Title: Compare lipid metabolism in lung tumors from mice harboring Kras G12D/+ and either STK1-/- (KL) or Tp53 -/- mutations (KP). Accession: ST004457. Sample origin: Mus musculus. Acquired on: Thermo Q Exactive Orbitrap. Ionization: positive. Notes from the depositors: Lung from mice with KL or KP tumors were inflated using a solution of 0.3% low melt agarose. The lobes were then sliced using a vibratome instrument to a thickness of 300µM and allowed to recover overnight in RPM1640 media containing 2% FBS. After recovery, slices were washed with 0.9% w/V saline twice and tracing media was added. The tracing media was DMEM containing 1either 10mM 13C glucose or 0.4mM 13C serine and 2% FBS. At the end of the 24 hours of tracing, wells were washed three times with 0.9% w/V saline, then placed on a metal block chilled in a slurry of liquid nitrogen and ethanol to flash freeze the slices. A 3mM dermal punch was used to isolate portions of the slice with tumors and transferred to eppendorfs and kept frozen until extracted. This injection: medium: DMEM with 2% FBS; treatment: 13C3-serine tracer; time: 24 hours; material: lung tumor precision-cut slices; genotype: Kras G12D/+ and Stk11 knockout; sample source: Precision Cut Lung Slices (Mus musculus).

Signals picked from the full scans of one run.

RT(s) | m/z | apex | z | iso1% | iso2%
435 | 676.418 | 8.0e5 | 1 | 40 | -
435 | 373.211 | 6.7e5 | 1 | 21 | -
435 | 652.419 | 6.2e5 | 1 | 37 | -
435 | 351.229 | 6.1e6 | 1 | 25 | 3
435 | 648.385 | 2.1e6 | 1 | 31 | 6
435 | 421.340 | 1.5e6 | 1 | 23 | 22
435 | 329.247 | 1.3e6 | 1 | 23 | -
435 | 296.295 | 6.0e5 | 1 | 24 | -
436 | 592.337 | 1.2e6 | 1 | 40 | -
436 | 376.318 | 7.2e5 | 1 | 27 | -
436 | 336.326 | 3.8e6 | 1 | 23 | 3
436 | 623.316 | 1.9e6 | 1 | 27 | -
436 | 380.337 | 1.7e6 | - | - | -
436 | 363.310 | 1.5e6 | 1 | 21 | -
436 | 258.279 | 1.2e6 | 1 | 19 | -
437 | 601.334 | 4.1e6 | 1 | 28 | 6
437 | 341.305 | 1.5e6 | 1 | 26 | -
437 | 730.465 | 1.4e6 | 1 | 48 | -
437 | 285.242 | 1.0e6 | 1 | 19 | -
437 | 608.392 | 1.1e6 | 1 | 40 | -
438 | 538.314 | 6.3e5 | - | - | -
438 | 666.433 | 1.2e6 | 1 | 34 | -
438 | 600.325 | 7.0e5 | - | - | -
439 | 526.313 | 4.7e6 | 1 | 31 | 7
439 | 529.323 | 1.4e6 | 1 | 26 | -
440 | 515.313 | 1.7e6 | 2 | 59 | -
440 | 594.308 | 8.0e5 | 1 | 36 | -
440 | 405.319 | 6.2e5 | - | - | -
440 | 552.329 | 6.0e5 | - | - | -
441 | 478.329 | 2.4e6 | 1 | 38 | 13
441 | 507.325 | 6.9e5 | 2 | 60 | -
441 | 284.331 | 6.1e5 | - | - | -
442 | 404.316 | 1.9e6 | - | - | -
443 | 528.308 | 4.4e6 | 1 | 31 | 10
443 | 546.355 | 4.5e6 | 1 | 28 | 6
443 | 370.331 | 1.3e6 | 1 | 21 | -
443 | 322.274 | 9.4e5 | - | - | -
444 | 319.284 | 1.6e6 | 1 | 21 | -
444 | 336.311 | 7.3e5 | - | - | -
444 | 534.295 | 3.8e6 | 1 | 26 | 10
445 | 315.174 | 2.2e6 | 1 | 29 | -
445 | 513.318 | 1.6e6 | 1 | 35 | -
445 | 444.368 | 1.0e6 | 1 | 27 | -
445 | 495.310 | 1.1e6 | - | - | -
446 | 555.388 | 2.1e6 | 1 | 28 | -
446 | 475.297 | 2.6e6 | 1 | 26 | 21
446 | 492.325 | 1.1e6 | - | - | -
446 | 319.299 | 1.0e6 | 1 | 24 | -
446 | 331.320 | 6.0e5 | - | - | -
447 | 285.242 | 3.2e6 | 1 | 18 | -
447 | 303.253 | 2.0e6 | 1 | 17 | -
447 | 436.282 | 1.9e6 | 1 | 21 | -
447 | 413.385 | 7.2e5 | 1 | 28 | -
447 | 622.408 | 6.1e6 | 1 | 33 | -
447 | 476.275 | 5.1e6 | 1 | 23 | 5
447 | 309.349 | 3.7e6 | 1 | 18 | -
447 | 302.305 | 3.2e6 | - | - | -
447 | 304.312 | 2.2e6 | 1 | 18 | -
447 | 680.450 | 2.1e6 | 1 | 36 | 11
447 | 622.372 | 1.1e6 | 1 | 31 | -
447 | 325.235 | 1.0e6 | 1 | 19 | -
447 | 510.355 | 1.0e6 | 1 | 36 | -
447 | 620.392 | 7.6e5 | 1 | 35 | -
447 | 506.360 | 6.9e5 | 1 | 46 | -
448 | 303.309 | 1.3e6 | - | - | -
448 | 376.318 | 1.2e6 | - | - | -
449 | 480.308 | 5.0e6 | 1 | 25 | 6
449 | 409.331 | 4.0e6 | 1 | 26 | 4
449 | 504.308 | 1.7e6 | 1 | 32 | 9
449 | 570.355 | 1.3e6 | - | - | -
449 | 371.327 | 8.4e5 | - | - | -
449 | 674.483 | 5.9e5 | 1 | 46 | -
449 | 326.305 | 2.2e6 | 1 | 25 | -
450 | 308.295 | 2.1e6 | 1 | 21 | -
450 | 348.287 | 6.3e5 | 1 | 22 | -
450 | 275.258 | 1.7e6 | 1 | 15 | -
451 | 636.423 | 2.7e6 | 1 | 33 | 6
452 | 360.362 | 2.0e6 | 1 | 28 | -
452 | 324.326 | 1.0e6 | 1 | 26 | -
453 | 462.298 | 1.8e6 | 1 | 25 | -
453 | 342.336 | 8.7e5 | 1 | 23 | -
454 | 411.369 | 5.3e6 | 1 | 24 | 3
454 | 636.387 | 1.2e6 | - | - | -
454 | 335.294 | 3.1e6 | 1 | 22 | 3
454 | 725.616 | 2.0e6 | 1 | 49 | 11
454 | 390.277 | 9.7e5 | 1 | 27 | -
454 | 482.405 | 6.2e5 | 1 | 28 | -
455 | 694.465 | 4.3e6 | 1 | 37 | 8
455 | 572.371 | 2.6e6 | 1 | 31 | 7
455 | 637.624 | 1.1e6 | 1 | 48 | 8
455 | 716.448 | 9.2e5 | 1 | 42 | -
455 | 399.369 | 8.8e5 | 1 | 26 | -
455 | 362.303 | 1.7e6 | 1 | 20 | -
455 | 560.311 | 1.3e6 | 1 | 29 | 8
456 | 286.310 | 3.4e6 | 1 | 20 | 3
456 | 638.439 | 1.9e6 | 1 | 38 | 6
456 | 414.358 | 9.4e5 | 1 | 24 | -
456 | 670.463 | 5.9e5 | 2 | 70 | -
457 | 624.387 | 1.0e6 | 1 | 31 | -
457 | 417.336 | 2.0e6 | 1 | 30 | -
457 | 646.408 | 1.1e6 | 1 | 36 | -
457 | 399.326 | 9.0e5 | 1 | 31 | -
457 | 435.347 | 6.9e5 | 1 | 29 | -
458 | 344.262 | 1.2e6 | - | - | -
458 | 250.086 | 6.2e5 | 1 | 19 | -
458 | 379.238 | 1.5e6 | 1 | 25 | -
458 | 457.329 | 7.7e5 | 1 | 34 | -
459 | 303.232 | 6.2e5 | 1 | 24 | -
459 | 656.568 | 7.8e5 | 1 | 39 | -
459 | 360.352 | 7.0e5 | 1 | 23 | -
459 | 578.382 | 5.9e5 | 1 | 32 | -
460 | 510.356 | 4.2e6 | - | - | -
460 | 597.520 | 2.6e6 | 1 | 33 | 7
460 | 579.509 | 2.1e6 | 1 | 38 | 8
460 | 530.324 | 1.8e6 | 1 | 32 | -
460 | 587.355 | 6.5e5 | 1 | 21 | -
461 | 348.290 | 4.3e6 | 1 | 27 | 3
461 | 619.502 | 2.9e6 | 1 | 33 | 8
461 | 548.371 | 1.1e6 | 1 | 34 | -
461 | 452.373 | 6.7e5 | 1 | 28 | -
461 | 596.371 | 5.8e5 | 1 | 38 | -
461 | 502.290 | 3.7e6 | 1 | 29 | 5
461 | 353.245 | 3.3e6 | 1 | 24 | -
461 | 688.499 | 2.8e6 | 1 | 45 | 12
461 | 693.455 | 2.6e6 | - | - | -
461 | 522.320 | 7.6e5 | 1 | 29 | -
462 | 403.305 | 6.0e6 | 1 | 22 | 3
462 | 473.340 | 2.9e6 | 1 | 25 | -
462 | 532.338 | 1.7e6 | 1 | 29 | -
462 | 602.371 | 1.6e6 | 1 | 29 | 12
462 | 566.382 | 9.1e5 | 1 | 30 | -
462 | 365.277 | 8.7e5 | 1 | 19 | 13
462 | 462.354 | 7.0e5 | 1 | 24 | -
462 | 620.381 | 6.0e5 | 1 | 32 | -
463 | 329.268 | 5.8e6 | 1 | 21 | 2
463 | 311.258 | 2.2e6 | 1 | 23 | -
463 | 427.245 | 1.2e6 | - | - | -
463 | 594.376 | 8.7e5 | 1 | 30 | -
463 | 676.416 | 6.4e5 | 1 | 34 | -
463 | 642.364 | 6.4e5 | 1 | 36 | -
463 | 672.421 | 2.1e6 | 1 | 37 | 9
463 | 536.335 | 1.2e6 | 1 | 29 | -
463 | 429.318 | 1.0e6 | 1 | 24 | -
463 | 355.252 | 8.3e5 | 1 | 23 | -
464 | 634.406 | 7.3e5 | 1 | 40 | -
465 | 439.378 | 7.2e5 | 1 | 28 | -
465 | 594.353 | 2.1e6 | 1 | 31 | 6
465 | 317.247 | 1.4e6 | 1 | 23 | -
465 | 580.397 | 1.4e6 | - | - | -
465 | 357.240 | 7.1e5 | 1 | 21 | -
465 | 422.290 | 6.8e5 | 1 | 19 | -
466 | 572.371 | 5.8e6 | 1 | 33 | 6
466 | 301.211 | 2.6e6 | 1 | 15 | -
466 | 439.314 | 1.8e6 | - | - | -
466 | 405.263 | 1.6e6 | 1 | 25 | -
466 | 269.247 | 1.6e6 | 1 | 15 | -
466 | 363.310 | 4.4e6 | 1 | 21 | -
466 | 380.337 | 8.2e5 | 1 | 19 | -
467 | 545.361 | 1.7e6 | 1 | 25 | -
467 | 401.341 | 6.2e5 | - | - | -
468 | 454.277 | 9.5e5 | - | - | -
468 | 518.301 | 7.3e5 | 1 | 31 | -
469 | 389.268 | 2.4e6 | 1 | 20 | -
469 | 532.338 | 2.3e6 | 1 | 25 | -
469 | 356.316 | 1.7e6 | 1 | 25 | -
469 | 660.423 | 1.4e6 | 1 | 40 | 7
469 | 520.316 | 8.6e5 | 1 | 26 | -
469 | 514.381 | 1.7e6 | - | - | -
469 | 426.358 | 5.9e5 | - | - | -
471 | 556.397 | 3.0e6 | 1 | 30 | 6
471 | 530.324 | 6.6e6 | 1 | 30 | 4
471 | 532.366 | 2.4e6 | 1 | 26 | 5
471 | 514.355 | 2.1e6 | - | - | -
471 | 578.379 | 1.3e6 | 1 | 30 | 9
471 | 554.347 | 9.9e5 | 1 | 26 | -
471 | 552.306 | 8.7e5 | 1 | 32 | 11
471 | 360.352 | 7.1e5 | 1 | 30 | -
472 | 327.232 | 1.8e6 | 1 | 24 | -
472 | 280.263 | 6.5e5 | 1 | 23 | -
473 | 417.332 | 3.3e6 | 1 | 21 | 3
474 | 548.371 | 4.1e6 | 1 | 29 | 5
474 | 495.322 | 1.1e6 | 1 | 25 | -
474 | 570.353 | 6.8e5 | 1 | 29 | -
474 | 350.326 | 6.2e5 | 1 | 23 | -
474 | 333.300 | 5.9e5 | 1 | 20 | -
474 | 411.369 | 1.3e6 | 1 | 25 | 7
474 | 341.247 | 8.6e5 | 1 | 20 | -
474 | 472.334 | 6.2e5 | - | - | -
475 | 468.308 | 1.2e6 | 1 | 28 | 8
476 | 343.295 | 1.6e6 | - | - | -
476 | 462.295 | 1.4e6 | 1 | 23 | -
476 | 403.284 | 1.9e6 | 1 | 28 | -
476 | 652.419 | 9.7e5 | 1 | 35 | 10
476 | 476.254 | 6.8e5 | 1 | 21 | -
477 | 355.283 | 2.0e6 | 1 | 22 | -
477 | 337.274 | 1.2e6 | 1 | 23 | -
477 | 263.237 | 1.1e6 | 1 | 22 | -
477 | 377.266 | 1.1e6 | 1 | 26 | -
477 | 722.497 | 8.8e5 | 1 | 37 | 9
478 | 379.284 | 2.8e6 | 1 | 26 | 3
478 | 662.439 | 6.3e5 | 1 | 38 | -
478 | 401.266 | 1.2e6 | 1 | 26 | -
478 | 305.247 | 8.6e5 | 1 | 19 | -
479 | 368.316 | 1.4e6 | - | - | -
479 | 482.262 | 6.6e5 | - | - | -
479 | 356.352 | 5.8e5 | - | - | -
480 | 338.342 | 4.2e6 | 1 | 23 | -
480 | 378.334 | 1.3e6 | 1 | 23 | -
480 | 506.361 | 1.4e6 | 1 | 26 | -
481 | 620.410 | 7.9e5 | 1 | 34 | -
483 | 508.377 | 4.3e6 | 1 | 29 | 4
483 | 530.359 | 1.1e6 | 1 | 29 | -
483 | 664.419 | 7.2e5 | 1 | 38 | -
485 | 562.327 | 6.0e5 | 1 | 32 | -
486 | 684.397 | 6.2e5 | - | - | -
487 | 697.362 | 2.4e6 | 1 | 34 | 6
487 | 675.261 | 8.4e5 | 1 | 40 | -
487 | 1013.565 | 6.6e5 | 1 | 61 | 24
488 | 659.287 | 6.6e6 | 1 | 36 | 8
488 | 1290.632 | 1.3e6 | 1 | 72 | 28
488 | 947.555 | 8.5e5 | 1 | 54 | 17
488 | 696.354 | 2.8e6 | - | - | -
488 | 758.497 | 6.4e5 | 1 | 48 | 9
489 | 669.486 | 1.5e6 | 1 | 38 | 10
489 | 686.439 | 9.3e5 | 1 | 38 | -
490 | 678.471 | 2.1e6 | 1 | 46 | 11
490 | 796.513 | 1.3e6 | 1 | 46 | 12
490 | 595.505 | 6.5e5 | 1 | 39 | 10
491 | 608.393 | 2.6e6 | 1 | 31 | 5
491 | 504.307 | 1.5e6 | 1 | 26 | 9
491 | 622.409 | 4.8e6 | 1 | 36 | 7
491 | 676.417 | 8.2e5 | 1 | 33 | -
494 | 676.455 | 1.0e6 | 1 | 39 | -
497 | 580.361 | 1.2e6 | 1 | 36 | 12
497 | 550.387 | 6.9e5 | 1 | 30 | -
498 | 734.569 | 7.0e5 | 1 | 44 | -
498 | 583.419 | 1.1e6 | 1 | 29 | 6
499 | 562.327 | 3.7e6 | 1 | 30 | 7
499 | 729.648 | 3.6e6 | 1 | 50 | 10
499 | 1069.717 | 3.2e6 | 1 | 60 | 20
499 | 707.666 | 1.2e6 | 1 | 44 | 12
499 | 628.356 | 7.1e5 | 1 | 32 | -
499 | 604.312 | 6.5e5 | 1 | 38 | -
499 | 808.034 | 5.9e5 | 2 | 73 | -
500 | 686.439 | 5.9e5 | 1 | 51 | -
501 | 733.607 | 5.9e5 | 1 | 42 | -
503 | 1005.689 | 1.0e6 | 1 | 57 | 24
503 | 1027.671 | 7.7e5 | 1 | 57 | 25
503 | 600.403 | 6.3e5 | 1 | 36 | 9
503 | 671.466 | 6.2e5 | 1 | 44 | -
504 | 963.642 | 6.8e6 | 1 | 52 | 23
504 | 504.306 | 4.7e6 | 1 | 29 | 10
504 | 703.539 | 1.2e6 | 1 | 39 | 12
505 | 680.450 | 6.1e6 | 1 | 38 | 7
505 | 985.624 | 1.8e6 | 1 | 56 | 27
505 | 700.455 | 1.6e6 | 1 | 41 | 8
505 | 611.500 | 1.4e6 | 1 | 39 | 8
505 | 526.288 | 6.1e5 | 1 | 29 | 9
505 | 702.432 | 9.3e5 | 1 | 35 | -
505 | 633.482 | 6.4e5 | 1 | 39 | 15
506 | 523.325 | 2.6e6 | - | - | -
508 | 734.570 | 1.6e6 | 1 | 36 | -
508 | 732.555 | 1.1e6 | 1 | 44 | -
508 | 664.456 | 1.1e6 | 1 | 68 | 19
508 | 706.538 | 6.5e5 | - | - | -
508 | 683.544 | 2.5e6 | 1 | 40 | 9
510 | 550.388 | 2.7e6 | 1 | 32 | 5
511 | 666.472 | 8.3e5 | 1 | 36 | 11
512 | 716.532 | 8.8e5 | 1 | 46 | 12
512 | 611.500 | 1.2e6 | - | - | -
512 | 721.487 | 8.0e5 | 1 | 43 | 12
514 | 543.419 | 3.2e6 | 1 | 29 | 5
515 | 600.403 | 1.3e6 | 1 | 32 | 6
516 | 678.471 | 2.9e6 | 1 | 39 | -
517 | 685.482 | 1.2e6 | 1 | 38 | 9
517 | 570.401 | 8.9e5 | 1 | 36 | 7
517 | 538.388 | 6.3e5 | 1 | 31 | -
521 | 558.356 | 7.3e5 | 1 | 31 | -
524 | 529.178 | 6.3e5 | 1 | 19 | -
524 | 825.695 | 2.0e6 | 1 | 59 | 17
524 | 849.695 | 1.4e6 | 1 | 58 | 18
524 | 899.711 | 9.3e5 | 1 | 60 | 21
526 | 530.359 | 6.9e5 | 1 | 28 | -
527 | 565.400 | 3.2e6 | 1 | 31 | 5
527 | 830.555 | 1.1e6 | 1 | 51 | -
527 | 508.377 | 3.5e6 | 1 | 29 | 4
527 | 803.659 | 1.6e6 | 1 | 47 | 14
528 | 538.387 | 2.0e6 | 1 | 30 | 5
528 | 542.413 | 8.2e5 | - | - | -
528 | 508.413 | 1.9e6 | 1 | 29 | -
528 | 628.195 | 5.8e5 | 1 | 50 | 30
529 | 510.392 | 3.6e6 | 1 | 32 | 4
529 | 532.374 | 6.3e5 | 1 | 27 | -
532 | 699.497 | 3.0e6 | 1 | 41 | 7
533 | 501.372 | 2.6e6 | 1 | 30 | 6
533 | 523.353 | 9.8e5 | 1 | 25 | 5
538 | 657.449 | 6.3e5 | 1 | 48 | 9
539 | 629.509 | 2.3e6 | 1 | 40 | 7
539 | 595.504 | 6.3e5 | 1 | 37 | 9
540 | 828.538 | 1.3e6 | 1 | 48 | -
540 | 720.517 | 8.2e5 | 1 | 42 | -
540 | 804.537 | 6.6e5 | 1 | 59 | 13
546 | 720.482 | 6.7e5 | 1 | 42 | 13
548 | 825.695 | 1.3e6 | - | - | -
548 | 731.571 | 7.1e5 | 1 | 41 | 11
551 | 724.606 | 6.8e5 | 1 | 49 | -
556 | 552.402 | 2.1e6 | 1 | 30 | 7
556 | 601.491 | 5.9e5 | 1 | 36 | 16
558 | 790.559 | 3.3e6 | 1 | 46 | 11
559 | 948.330 | 6.8e5 | 1 | 36 | 15
563 | 657.235 | 7.5e5 | 1 | 27 | 6
563 | 812.543 | 7.4e5 | - | - | -
564 | 578.418 | 9.2e5 | 1 | 32 | 7
564 | 628.434 | 9.8e5 | 1 | 36 | 8
565 | 598.432 | 7.4e5 | 1 | 37 | 6
567 | 619.614 | 3.5e6 | 1 | 43 | 9
567 | 695.630 | 6.0e5 | 1 | 43 | 13
567 | 734.533 | 7.7e5 | 1 | 45 | -
569 | 772.549 | 8.9e5 | 1 | 46 | -
570 | 788.544 | 4.3e6 | 1 | 45 | -
570 | 595.505 | 1.2e6 | 1 | 37 | -
570 | 635.497 | 6.8e5 | 1 | 38 | 10
572 | 508.436 | 1.2e6 | 1 | 31 | 6
573 | 702.213 | 6.0e5 | 1 | 65 | 36
576 | 562.164 | 1.1e6 | 1 | 17 | -
576 | 592.460 | 6.8e5 | 1 | 33 | -
580 | 925.725 | 6.8e5 | 1 | 64 | 24
581 | 823.657 | 4.7e6 | 1 | 59 | 16
581 | 604.434 | 1.7e6 | 1 | 33 | 6
581 | 825.694 | 3.0e6 | - | - | -
582 | 622.444 | 1.2e6 | 1 | 40 | 10
583 | 722.533 | 8.9e5 | 1 | 44 | 11
585 | 671.645 | 1.2e6 | 1 | 44 | 10
585 | 538.423 | 1.1e6 | 1 | 29 | 6
586 | 814.560 | 1.5e6 | 1 | 50 | 11
586 | 770.531 | 1.1e6 | 1 | 43 | -
587 | 720.517 | 7.0e5 | 1 | 44 | -
589 | 803.543 | 5.4e6 | 1 | 51 | 14
589 | 750.564 | 2.4e6 | 1 | 43 | 12
589 | 798.587 | 1.4e6 | 1 | 51 | 15
590 | 606.476 | 3.8e6 | 1 | 37 | 6
590 | 628.458 | 7.0e5 | 1 | 42 | -
593 | 744.517 | 1.6e6 | 1 | 48 | -
595 | 862.760 | 6.3e5 | 1 | 62 | -
595 | 580.433 | 6.4e5 | 1 | 35 | -
596 | 746.533 | 4.5e6 | 1 | 44 | -
597 | 689.436 | 7.5e5 | 1 | 38 | -
597 | 683.313 | 6.3e5 | 1 | 29 | -
598 | 684.481 | 5.9e5 | 1 | 37 | 12
599 | 576.465 | 1.1e6 | 1 | 34 | -
601 | 606.449 | 1.0e6 | 1 | 37 | -
602 | 512.197 | 6.3e5 | 1 | 24 | -
603 | 620.491 | 1.1e6 | 1 | 34 | -
603 | 832.958 | 6.5e5 | 2 | 79 | -
603 | 767.927 | 6.2e5 | 2 | 93 | -
603 | 860.314 | 6.1e5 | 1 | 39 | 11
603 | 823.490 | 1.3e6 | 1 | 52 | 16
603 | 863.483 | 7.8e5 | 1 | 60 | -
603 | 841.502 | 6.3e5 | 1 | 51 | 16
604 | 858.527 | 1.3e6 | 1 | 60 | -
605 | 834.528 | 7.5e5 | 1 | 49 | -
605 | 711.647 | 5.9e5 | 1 | 53 | -
605 | 722.533 | 4.1e6 | 1 | 41 | 10
605 | 510.451 | 3.2e6 | 1 | 36 | 6
605 | 762.564 | 3.0e6 | 1 | 48 | -
605 | 759.929 | 1.8e6 | 2 | 78 | -
605 | 1518.853 | 1.4e6 | 1 | 75 | 37
605 | 1065.704 | 1.2e6 | 1 | 58 | 23
605 | 799.490 | 7.4e5 | 1 | 65 | -
606 | 657.234 | 5.8e6 | 1 | 26 | 6
606 | 862.624 | 3.3e6 | 1 | 47 | 17
606 | 1540.834 | 1.5e6 | 1 | 81 | 42
606 | 674.475 | 8.7e5 | 1 | 38 | -
606 | 750.564 | 8.9e5 | 1 | 40 | -
607 | 849.693 | 3.7e6 | 1 | 57 | -
607 | 826.697 | 1.7e6 | 1 | 30 | -
607 | 710.496 | 1.0e6 | 1 | 45 | 10
607 | 580.433 | 4.1e6 | 1 | 31 | 6
607 | 715.451 | 9.5e5 | 1 | 39 | -
607 | 693.469 | 7.2e5 | 1 | 46 | -
608 | 521.456 | 4.1e6 | 1 | 33 | 7
608 | 973.725 | 1.2e6 | 1 | 65 | 30
609 | 865.668 | 7.1e5 | - | - | -
609 | 900.713 | 1.5e6 | 1 | 36 | -
610 | 694.501 | 4.0e6 | 1 | 43 | 10
611 | 774.564 | 3.2e6 | 1 | 50 | -
611 | 623.644 | 2.5e6 | 1 | 43 | 8
611 | 899.709 | 2.4e6 | - | - | -
611 | 595.472 | 9.0e5 | 1 | 42 | -
611 | 538.386 | 8.0e5 | 1 | 32 | -
611 | 872.527 | 6.3e5 | 1 | 46 | -
611 | 775.490 | 1.5e6 | 1 | 44 | -
611 | 823.567 | 1.2e6 | 1 | 28 | -
611 | 815.483 | 8.3e5 | 1 | 48 | 30
611 | 757.480 | 6.2e5 | 1 | 47 | -
612 | 749.544 | 1.5e6 | 1 | 39 | 9
612 | 810.528 | 1.5e6 | 1 | 48 | 30
612 | 566.441 | 8.4e5 | 1 | 36 | -
612 | 571.472 | 1.7e6 | 1 | 38 | 8
612 | 793.501 | 9.0e5 | 1 | 56 | -
